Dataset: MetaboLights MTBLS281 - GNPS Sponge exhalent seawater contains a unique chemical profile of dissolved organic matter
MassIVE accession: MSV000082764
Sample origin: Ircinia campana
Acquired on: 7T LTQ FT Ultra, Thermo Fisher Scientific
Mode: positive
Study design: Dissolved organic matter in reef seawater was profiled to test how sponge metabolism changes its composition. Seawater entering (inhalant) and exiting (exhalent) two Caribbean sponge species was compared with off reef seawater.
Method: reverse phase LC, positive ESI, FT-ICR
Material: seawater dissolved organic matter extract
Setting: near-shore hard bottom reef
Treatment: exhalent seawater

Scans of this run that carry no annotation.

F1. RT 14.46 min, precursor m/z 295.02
276.9536 ... 100; 276.1353 ... 32; 259.1457 ... 14; 249.1410 ... 13; 166.9829 ... 12; 234.9860 ... 10; 248.1377 ... 7; 221.1610 ... 7; 230.9932 ... 6; 278.0270 ... 6; 158.9704 ... 6; 250.1640 ... 6; 149.0594 ... 5; 233.2193 ... 5

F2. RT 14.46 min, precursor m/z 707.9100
690.2386 ... 100; 689.2086 ... 83; 672.0840 ... 26; 671.1248 ... 18; 628.1126 ... 16; 636.3764 ... 13; 698.7336 ... 12; 663.3961 ... 11; 483.9023 ... 11; 626.3281 ... 11; 466.5444 ... 10; 635.4388 ... 9; 608.3058 ... 9; 662.6707 ... 8; 644.4339 ... 8; 645.1413 ... 8; 669.1683 ... 8; 582.3094 ... 7

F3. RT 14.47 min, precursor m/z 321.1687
303.1425 ... 100; 275.0920 ... 23; 285.0897 ... 15; 261.1742 ... 12; 321.1734 ... 8; 277.0941 ... 6; 257.1543 ... 5; 293.2191 ... 5; 259.2611 ... 5; 279.0502 ... 4

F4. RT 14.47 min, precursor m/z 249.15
231.0628 ... 100; 202.9612 ... 25; 206.9950 ... 11; 220.9743 ... 11; 189.0797 ... 8; 232.1111 ... 7; 205.0197 ... 6; 213.1012 ... 5; 191.1456 ... 5; 193.0470 ... 4; 175.0522 ... 4

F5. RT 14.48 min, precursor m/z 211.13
193.0309 ... 100; 169.0558 ... 15; 175.0316 ... 11; 183.1477 ... 10; 165.0504 ... 8; 151.0945 ... 8; 125.1294 ... 7; 167.1360 ... 6; 82.9087 ... 5; 109.0326 ... 5; 196.0191 ... 5; 152.8833 ... 4; 179.0700 ... 4; 134.8599 ... 4

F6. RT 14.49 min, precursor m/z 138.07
95.9101 ... 100; 110.0639 ... 49; 96.8543 ... 32; 120.9018 ... 20; 93.9787 ... 15; 120.0523 ... 14; 82.1055 ... 7; 68.9933 ... 4; 80.9121 ... 4

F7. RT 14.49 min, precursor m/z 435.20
417.0392 ... 100; 399.1351 ... 20; 306.9998 ... 11; 391.1063 ... 10; 389.2560 ... 10; 418.1818 ... 9; 416.0743 ... 7; 375.1041 ... 5; 381.1917 ... 4; 371.2105 ... 4; 353.2739 ... 4

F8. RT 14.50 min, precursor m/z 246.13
141.9975 ... 100; 204.0069 ... 65; 228.0640 ... 53; 200.1424 ... 12; 214.1459 ... 10; 218.1258 ... 9; 229.0527 ... 8; 159.9527 ... 7; 184.0971 ... 7; 186.0518 ... 6; 215.1612 ... 6; 201.1017 ... 5; 202.0438 ... 4

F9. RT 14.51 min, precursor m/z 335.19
317.0687 ... 100; 299.0095 ... 16; 289.0519 ... 15; 318.0443 ... 8; 206.9939 ... 7; 271.2206 ... 7; 277.1125 ... 7; 275.0862 ... 6; 291.1473 ... 6

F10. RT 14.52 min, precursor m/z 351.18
333.0793 ... 100; 305.1294 ... 19; 315.1109 ... 13; 287.0905 ... 9; 334.0388 ... 6; 307.2375 ... 6; 291.0530 ... 6; 306.0694 ... 5; 323.1458 ... 5; 332.0431 ... 4

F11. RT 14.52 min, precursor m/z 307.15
289.0728 ... 100; 261.1223 ... 16; 179.0442 ... 14; 271.1194 ... 12; 288.0361 ... 11; 247.0904 ... 7; 290.0252 ... 7; 243.1541 ... 6; 278.9999 ... 6; 249.1831 ... 6; 263.2200 ... 5

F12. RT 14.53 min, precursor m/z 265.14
247.1204 ... 100; 219.0736 ... 21; 205.0690 ... 16; 229.0526 ... 10; 137.1381 ... 8; 237.1655 ... 7; 221.0503 ... 7; 223.0286 ... 6; 193.0398 ... 6; 247.9896 ... 5; 201.0793 ... 5; 191.0575 ... 5; 209.0691 ... 4; 176.9882 ... 4

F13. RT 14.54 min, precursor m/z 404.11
386.1674 ... 100; 385.2301 ... 47; 387.0863 ... 43; 359.1409 ... 33; 341.0045 ... 27; 360.1131 ... 15; 309.2805 ... 9; 342.2197 ... 8; 321.0810 ... 6; 340.1743 ... 6; 357.1234 ... 6; 342.9582 ... 5; 367.1637 ... 5; 375.2429 ... 5; 286.7987 ... 5; 314.3611 ... 5; 372.1633 ... 4; 377.2152 ... 4

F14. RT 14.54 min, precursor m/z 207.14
189.0627 ... 100; 123.0015 ... 21; 149.0080 ... 20; 160.9994 ... 13; 165.0956 ... 12; 178.9113 ... 10; 120.8909 ... 7; 95.0042 ... 7; 147.0367 ... 6; 108.9626 ... 5

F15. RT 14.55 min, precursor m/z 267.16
249.0278 ... 100; 231.1726 ... 16; 221.0623 ... 14; 239.1340 ... 8; 225.1837 ... 7; 207.1467 ... 6; 217.1146 ... 5; 205.0508 ... 5; 223.0390 ... 5; 151.0862 ... 5; 209.1615 ... 5; 187.0469 ... 4; 203.0456 ... 4

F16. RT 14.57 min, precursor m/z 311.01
292.9834 ... 100; 265.0764 ... 15; 275.0845 ... 11; 293.9868 ... 8; 283.0934 ... 8; 251.2068 ... 7; 292.0778 ... 5; 249.2402 ... 4; 266.0569 ... 4

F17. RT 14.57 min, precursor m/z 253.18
235.0577 ... 100; 217.1257 ... 15; 207.1302 ... 14; 163.1559 ... 14; 164.9938 ... 10; 193.1385 ... 10; 225.2248 ... 9; 211.0851 ... 8; 204.0924 ... 8; 235.9772 ... 6; 175.0224 ... 5; 149.0609 ... 5; 203.1542 ... 4; 148.1015 ... 4; 197.1067 ... 4

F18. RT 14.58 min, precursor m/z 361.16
342.9702 ... 100; 315.1729 ... 16; 325.0938 ... 15; 344.0502 ... 13; 342.2454 ... 10; 297.0928 ... 10; 301.0316 ... 8; 317.0169 ... 7; 332.9931 ... 6; 316.1175 ... 5; 215.1010 ... 5; 287.1114 ... 5

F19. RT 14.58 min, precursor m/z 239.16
220.9973 ... 100; 197.0860 ... 10; 179.0414 ... 9; 193.1433 ... 7; 211.0631 ... 6; 161.1217 ... 6; 203.1843 ... 6

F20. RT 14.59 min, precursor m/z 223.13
205.1032 ... 100; 177.0585 ... 17; 163.0993 ... 15; 192.0701 ... 15; 181.0093 ... 14; 164.9705 ... 13; 195.0360 ... 12; 187.0894 ... 9; 148.1107 ... 8; 149.1550 ... 6; 147.0777 ... 6; 135.1079 ... 4

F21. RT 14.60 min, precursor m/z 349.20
331.0966 ... 100; 313.0815 ... 18; 303.0791 ... 17; 289.0778 ... 8; 305.0500 ... 8; 332.0262 ... 7; 285.1635 ... 6; 321.2221 ... 4

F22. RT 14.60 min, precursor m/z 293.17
275.0732 ... 100; 164.9461 ... 31; 247.1219 ... 30; 166.0333 ... 27; 120.9776 ... 12; 257.1055 ... 11; 233.1510 ... 9; 265.1954 ... 9; 229.0842 ... 8; 219.1346 ... 6; 249.0772 ... 6; 276.1923 ... 5; 235.2723 ... 4; 104.9814 ... 4; 274.2422 ... 4; 123.0449 ... 4; 261.0990 ... 4

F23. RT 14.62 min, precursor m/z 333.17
315.0852 ... 100; 287.0704 ... 20; 297.1379 ... 12; 269.1403 ... 7; 205.0800 ... 6; 273.1071 ... 6; 289.1376 ... 5; 255.1532 ... 5; 271.1539 ... 5; 305.1291 ... 4

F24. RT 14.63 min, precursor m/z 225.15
207.0228 ... 100; 164.9867 ... 19; 166.9898 ... 18; 163.0706 ... 18; 197.0203 ... 17; 192.9628 ... 14; 189.1476 ... 12; 183.1227 ... 11; 178.9631 ... 10; 123.0572 ... 7; 180.9879 ... 7; 148.9958 ... 6; 165.9574 ... 6; 161.1213 ... 5; 192.0070 ... 5; 130.0470 ... 5; 128.1620 ... 5; 208.1571 ... 4

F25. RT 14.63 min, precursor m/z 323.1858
305.0202 ... 100; 287.1792 ... 20; 277.0900 ... 15; 279.1113 ... 6; 278.1057 ... 6; 306.0443 ... 6; 219.1150 ... 5; 263.0809 ... 4

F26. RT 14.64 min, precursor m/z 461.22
443.1158 ... 100; 444.0100 ... 18; 442.1544 ... 17; 425.2050 ... 16; 415.1317 ... 12; 397.3134 ... 9; 417.2045 ... 6; 416.1245 ... 6; 424.2233 ... 5; 403.1305 ... 5

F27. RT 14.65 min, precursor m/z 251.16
233.0901 ... 100; 205.0590 ... 14; 215.1436 ... 13; 191.1076 ... 11; 209.0581 ... 9; 223.0778 ... 7; 151.0409 ... 5; 187.0747 ... 5; 163.1173 ... 5; 123.0657 ... 5; 173.2035 ... 4; 233.9624 ... 4; 201.2125 ... 4

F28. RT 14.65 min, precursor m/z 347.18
329.1395 ... 100; 311.1161 ... 17; 301.0601 ... 16; 319.1425 ... 8; 283.2471 ... 7; 272.9913 ... 6; 287.0960 ... 6; 303.1188 ... 6; 285.2600 ... 5

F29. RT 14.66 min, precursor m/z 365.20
347.0782 ... 100; 319.1635 ... 21; 329.1304 ... 20; 348.0229 ... 16; 346.2096 ... 10; 320.1110 ... 7; 301.2275 ... 7; 305.2916 ... 6; 321.1431 ... 6; 337.1105 ... 5

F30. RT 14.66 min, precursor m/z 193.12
175.0062 ... 100; 151.0726 ... 17; 165.1305 ... 13; 146.9841 ... 11; 132.9443 ... 10; 176.0275 ... 4

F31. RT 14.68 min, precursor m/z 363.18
345.0741 ... 100; 317.0560 ... 14; 327.2531 ... 12; 344.0462 ... 9; 319.0624 ... 6; 299.2063 ... 6; 346.0066 ... 5; 303.1779 ... 5

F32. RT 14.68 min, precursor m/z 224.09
192.0269 ... 100; 206.0088 ... 93; 164.0340 ... 23; 166.0154 ... 18; 205.0890 ... 17; 196.1883 ... 14; 164.9161 ... 13; 183.0203 ... 12; 150.0784 ... 11; 178.0748 ... 9; 128.0785 ... 8; 182.1228 ... 7; 148.1174 ... 7; 180.2059 ... 6; 130.0716 ... 6; 181.0447 ... 5; 179.0436 ... 5; 189.1846 ... 5

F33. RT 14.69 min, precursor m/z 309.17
291.0757 ... 100; 263.1105 ... 16; 281.0903 ... 13; 272.9901 ... 12; 249.2237 ... 8; 264.0935 ... 7; 309.1712 ... 7; 198.9985 ... 6; 231.1975 ... 4

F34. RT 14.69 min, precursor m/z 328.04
310.8953 ... 100; 310.1526 ... 42; 292.7450 ... 13; 309.1592 ... 11; 164.9895 ... 9; 284.2607 ... 7; 283.0379 ... 7; 146.9718 ... 7; 291.1043 ... 4; 281.0784 ... 4

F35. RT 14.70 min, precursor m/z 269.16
251.0712 ... 100; 233.0682 ... 20; 201.1382 ... 14; 252.1476 ... 14; 179.0865 ... 13; 223.1138 ... 10; 227.2870 ... 9; 133.1082 ... 8; 241.1228 ... 8; 209.0667 ... 8; 191.0765 ... 6; 159.1548 ... 6; 173.0936 ... 5; 175.0664 ... 5

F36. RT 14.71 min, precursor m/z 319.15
301.1523 ... 100; 283.1135 ... 21; 273.1157 ... 14; 255.2268 ... 7; 291.1249 ... 7; 259.1363 ... 6; 301.9510 ... 5; 275.2610 ... 5; 274.0706 ... 4

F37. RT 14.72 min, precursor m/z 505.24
487.1571 ... 100; 469.0520 ... 19; 488.0291 ... 13; 459.0780 ... 9; 451.0621 ... 9; 377.0998 ... 7; 486.5309 ... 6; 425.3079 ... 5; 477.4387 ... 5; 461.2170 ... 4; 441.1372 ... 4

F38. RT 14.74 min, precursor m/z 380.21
276.0584 ... 100; 338.1144 ... 72; 362.1183 ... 62; 363.0482 ... 46; 234.2115 ... 28; 335.0678 ... 19; 190.1290 ... 13; 334.0428 ... 10; 317.1169 ... 10; 345.0907 ... 8; 344.1504 ... 8; 116.1391 ... 7; 119.0791 ... 7; 335.9370 ... 4

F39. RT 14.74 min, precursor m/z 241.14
223.0010 ... 100; 213.0321 ... 13; 183.0381 ... 10; 204.9388 ... 10; 195.1210 ... 9; 199.0641 ... 9; 109.0725 ... 9; 180.9673 ... 7; 224.0947 ... 5; 197.0676 ... 4; 195.9351 ... 4

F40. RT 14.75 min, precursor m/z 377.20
359.0779 ... 100; 331.1348 ... 15; 341.1570 ... 15; 358.1003 ... 9; 360.0457 ... 7; 317.1488 ... 5; 332.1822 ... 5; 333.2297 ... 5; 315.1288 ... 4; 302.9542 ... 4; 313.1314 ... 4

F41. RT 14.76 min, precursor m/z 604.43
587.2218 ... 100; 586.2043 ... 66; 568.2204 ... 27; 569.1249 ... 18; 336.9288 ... 14; 278.9218 ... 11; 543.1942 ... 9; 524.1534 ... 8; 560.3816 ... 8; 585.6091 ... 7; 475.3017 ... 6; 523.1991 ... 5; 558.2480 ... 5; 559.1699 ... 4; 595.7924 ... 4

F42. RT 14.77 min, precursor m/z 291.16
273.0557 ... 100; 245.0739 ... 19; 263.1197 ... 11; 255.0687 ... 10; 231.0751 ... 6; 247.0746 ... 6; 259.0752 ... 5; 249.2484 ... 5; 216.9856 ... 5; 226.8982 ... 4; 203.1749 ... 4; 228.9357 ... 4

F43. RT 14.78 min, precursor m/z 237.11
219.0945 ... 100; 177.0142 ... 24; 191.0408 ... 24; 99.9076 ... 17; 193.0347 ... 12; 209.0553 ... 9; 178.9692 ... 9; 195.0559 ... 7; 159.0865 ... 7; 181.0223 ... 7; 201.1089 ... 6; 153.0372 ... 6; 192.0996 ... 4; 148.9893 ... 4; 207.1357 ... 4

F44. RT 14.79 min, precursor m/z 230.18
213.0086 ... 100; 212.0572 ... 25; 201.9553 ... 5; 188.1619 ... 4

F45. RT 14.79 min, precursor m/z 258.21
240.0850 ... 100; 241.0203 ... 66; 215.9331 ... 31; 230.0743 ... 21; 212.1059 ... 20; 213.1086 ... 17; 198.0849 ... 14; 188.0010 ... 13; 216.8729 ... 12; 226.0081 ... 12; 222.0653 ... 12; 214.1699 ... 12; 243.1072 ... 12; 223.1535 ... 10; 231.1350 ... 9; 197.2161 ... 9; 196.1525 ... 7; 161.0724 ... 7

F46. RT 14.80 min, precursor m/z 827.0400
808.1431 ... 100; 809.1278 ... 91; 791.2511 ... 29; 790.2946 ... 28; 783.2736 ... 28; 737.0305 ... 24; 489.7301 ... 18; 765.1466 ... 17; 759.7242 ... 15; 493.3094 ... 14; 782.5574 ... 14; 799.3109 ... 13; 665.6985 ... 13; 762.3060 ... 12; 781.3097 ... 12; 773.1707 ... 11; 764.3754 ... 10; 258.2404 ... 10

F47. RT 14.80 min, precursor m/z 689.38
671.1769 ... 100; 653.1453 ... 19; 672.0535 ... 15; 654.4405 ... 9; 627.1089 ... 7; 635.0012 ... 6; 561.1398 ... 6; 670.4190 ... 6; 590.3801 ... 5; 644.1107 ... 5; 656.9458 ... 4

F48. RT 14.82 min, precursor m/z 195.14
177.0286 ... 100; 135.0151 ... 15; 120.9475 ... 15; 149.0631 ... 14; 136.9964 ... 12; 152.9837 ... 9; 159.0632 ... 8; 167.0489 ... 4

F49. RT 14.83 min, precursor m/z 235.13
216.9992 ... 100; 205.0235 ... 77; 189.0942 ... 18; 179.0497 ... 15; 175.0622 ... 10; 207.1924 ... 10; 193.0779 ... 8; 137.1192 ... 6; 190.9936 ... 6; 161.1228 ... 5; 176.9711 ... 4; 165.0790 ... 4; 104.9474 ... 4

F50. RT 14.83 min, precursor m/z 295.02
277.0492 ... 100; 276.1289 ... 39; 259.1281 ... 21; 249.0834 ... 19; 221.1547 ... 13; 167.0165 ... 13; 148.9990 ... 7; 251.1610 ... 7; 248.0722 ... 7; 277.8598 ... 7; 209.0699 ... 7; 253.0659 ... 7; 266.9944 ... 6; 237.1144 ... 6; 250.2094 ... 6; 235.0221 ... 6; 252.1284 ... 5; 263.1909 ... 5

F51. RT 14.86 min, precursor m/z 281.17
263.0684 ... 100; 235.0142 ... 17; 220.9814 ... 13; 245.2115 ... 12; 253.0282 ... 11; 264.1498 ... 9; 207.0438 ... 5; 239.0649 ... 5; 227.2255 ... 5; 217.0996 ... 5; 209.0852 ... 4; 235.9258 ... 4

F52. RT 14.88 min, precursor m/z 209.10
148.9523 ... 100; 191.0373 ... 63; 163.0242 ... 50; 158.0570 ... 15; 136.9778 ... 4

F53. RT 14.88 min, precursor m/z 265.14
247.0394 ... 100; 219.0637 ... 23; 137.9749 ... 13; 205.1121 ... 11; 229.0763 ... 9; 176.9430 ... 7; 237.1078 ... 7; 207.1307 ... 6; 223.1195 ... 6; 163.1127 ... 5; 174.9753 ... 5; 201.1690 ... 5

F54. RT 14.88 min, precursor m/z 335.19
317.0251 ... 100; 299.1859 ... 19; 289.2043 ... 15; 271.2046 ... 8; 207.2020 ... 5

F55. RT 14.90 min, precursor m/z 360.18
342.0785 ... 100; 343.0926 ... 22; 341.1996 ... 16; 314.1246 ... 13; 315.1959 ... 11; 332.2222 ... 8; 214.1063 ... 7; 324.0959 ... 6; 297.0859 ... 5; 328.0464 ... 5; 296.1989 ... 4

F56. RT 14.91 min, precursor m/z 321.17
303.0548 ... 100; 285.0052 ... 18; 275.1015 ... 17; 256.9326 ... 11; 261.1111 ... 8; 293.2433 ... 7; 247.1641 ... 5; 243.0989 ... 4; 259.0649 ... 4; 221.2418 ... 4; 277.1370 ... 4; 289.1879 ... 4

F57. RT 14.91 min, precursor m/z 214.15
196.0590 ... 100; 197.0876 ... 26; 168.1252 ... 7; 172.9315 ... 6; 157.9836 ... 5

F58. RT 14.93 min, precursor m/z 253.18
235.0691 ... 100; 217.0833 ... 16; 207.0172 ... 10; 124.9615 ... 8; 192.9369 ... 5; 203.1507 ... 5; 225.1744 ... 5; 204.1221 ... 4; 142.9347 ... 4; 197.0974 ... 4

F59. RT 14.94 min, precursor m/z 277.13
259.0807 ... 100; 202.9894 ... 40; 230.9103 ... 38; 235.0764 ... 19; 249.1748 ... 11; 241.0446 ... 11; 260.0749 ... 10; 217.1271 ... 9; 233.1980 ... 7; 174.9583 ... 7; 219.1647 ... 6; 189.0399 ... 5; 215.0906 ... 5; 213.0812 ... 4

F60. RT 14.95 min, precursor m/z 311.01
293.0795 ... 100; 265.0708 ... 15; 164.9681 ... 15; 146.9205 ... 11; 247.1574 ... 11; 283.1452 ... 8; 267.1375 ... 6; 274.9488 ... 6; 269.1754 ... 5; 279.1644 ... 5; 251.0265 ... 4
